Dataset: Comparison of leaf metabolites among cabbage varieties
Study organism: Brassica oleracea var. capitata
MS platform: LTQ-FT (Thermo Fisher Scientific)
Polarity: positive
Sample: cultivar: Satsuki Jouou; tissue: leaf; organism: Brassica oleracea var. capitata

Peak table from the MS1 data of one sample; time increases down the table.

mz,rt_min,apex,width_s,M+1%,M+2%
235.182,11.95,2.1e4,9,-,-
540.946,11.95,2.0e4,28,-,-
308.000,11.95,9.3e3,10,-,-
612.207,11.98,2.6e4,18,-,-
1139.651,11.98,1.2e4,26,-,-
173.126,12.01,4.9e4,7,-,-
609.270,12.04,5.2e4,404,-,-
380.299,12.04,4.2e4,5,-,-
382.029,12.04,2.3e4,13,-,-
282.136,12.04,1.9e4,21,-,-
625.275,12.04,1.6e4,21,-,-
132.101,12.07,3.3e4,11,-,-
338.253,12.07,2.3e4,7,-,-
132.101,12.09,3.9e4,8,-,-
811.402,12.09,2.3e4,14,-,-
1101.618,12.14,1.8e4,23,-,-
811.376,12.14,1.4e4,126,-,-
1232.790,12.16,5.3e4,14,89,-
332.114,12.19,2.7e4,8,-,-
319.149,12.19,2.3e4,16,-,-
380.022,12.19,1.5e4,153,-,-
313.119,12.22,5.6e4,6,-,-
223.106,12.22,5.3e4,14,-,-
182.078,12.22,3.0e4,6,-,-
223.104,12.22,2.6e4,6,-,-
811.916,12.22,2.4e4,28,-,-
332.109,12.22,1.7e4,7,-,-
282.137,12.24,5.9e4,10,-,-
810.900,12.24,3.7e4,34,-,-
379.038,12.27,4.5e4,119,-,-
266.232,12.27,1.8e4,8,-,-
236.184,12.30,3.7e4,20,-,-
540.611,12.30,2.7e4,11,-,-
378.044,12.30,1.2e4,15,-,-
1146.752,12.33,2.3e4,12,62,-
1123.677,12.33,1.8e4,10,-,-
610.296,12.33,1.3e4,32,-,-
266.232,12.38,2.6e4,23,-,-
249.205,12.38,1.5e4,15,-,-
469.353,12.41,3.2e4,10,-,-
610.210,12.41,2.6e4,53,-,-
540.611,12.41,2.6e4,17,-,-
379.038,12.44,3.6e4,16,-,-
416.194,12.50,3.2e4,9,-,-
811.401,12.50,2.1e4,49,-,-
164.073,12.50,2.0e4,16,-,-
338.253,12.50,1.7e4,13,-,-
164.074,12.52,5.7e4,9,-,-
132.102,12.52,5.4e4,7,-,-
380.300,12.52,4.6e4,7,-,-
1495.719,12.52,3.6e4,13,-,-
1233.791,12.52,3.5e4,15,-,-
636.245,12.52,3.4e4,7,-,-
384.218,12.52,2.8e4,11,-,-
384.213,12.52,2.4e4,11,-,-
641.269,12.52,1.4e4,17,-,-
505.151,12.55,2.3e4,17,-,-
610.273,12.55,2.1e4,46,-,-
132.102,12.59,3.5e4,11,-,-
469.353,12.65,4.2e4,7,-,-
612.208,12.65,4.1e4,24,-,-
811.902,12.68,9.3e3,6,-,-
391.084,12.75,3.0e4,14,-,-
379.029,12.75,7.5e3,30,-,-
270.153,12.78,2.8e4,7,-,-
249.206,12.78,1.7e4,12,-,-
253.127,12.78,1.3e4,12,-,-
645.130,12.83,5.6e4,8,-,-
323.067,12.83,3.1e4,8,-,-
811.878,12.83,6.9e3,12,-,-
541.280,12.86,1.3e4,34,-,-
195.087,12.86,9.0e3,14,-,-
324.206,12.86,8.9e3,30,-,-
266.232,12.89,3.9e4,83,-,-
342.140,12.89,1.9e4,10,-,-
224.185,12.92,1.3e4,16,-,-
469.347,12.92,8.2e3,28,-,-
796.271,12.95,2.2e4,12,-,-
249.206,12.95,1.9e4,14,-,-
381.035,12.95,1.8e4,18,-,-
294.263,12.95,1.3e4,26,-,-
811.918,12.98,2.3e4,28,-,-
818.913,12.98,1.2e4,30,-,-
269.809,12.98,1.0e4,14,-,-
1146.752,13.06,2.7e4,64,-,-
380.037,13.06,8.7e3,30,-,-
391.284,13.10,1.3e4,11,-,-
391.074,13.13,1.8e4,12,-,-
294.098,13.13,1.5e4,8,-,-
382.029,13.13,1.2e4,50,-,-
198.185,13.13,1.1e4,20,-,-
1101.735,13.13,7.5e3,11,-,-
249.206,13.16,1.8e4,10,-,-
143.118,13.19,7.0e3,16,-,-
224.185,13.22,1.4e4,52,-,-
274.006,13.22,1.0e4,41,-,-
249.206,13.30,1.8e4,17,-,-
308.269,13.30,8.6e3,23,-,-
391.284,13.34,1.4e4,23,-,-
223.577,13.34,8.4e3,34,-,-
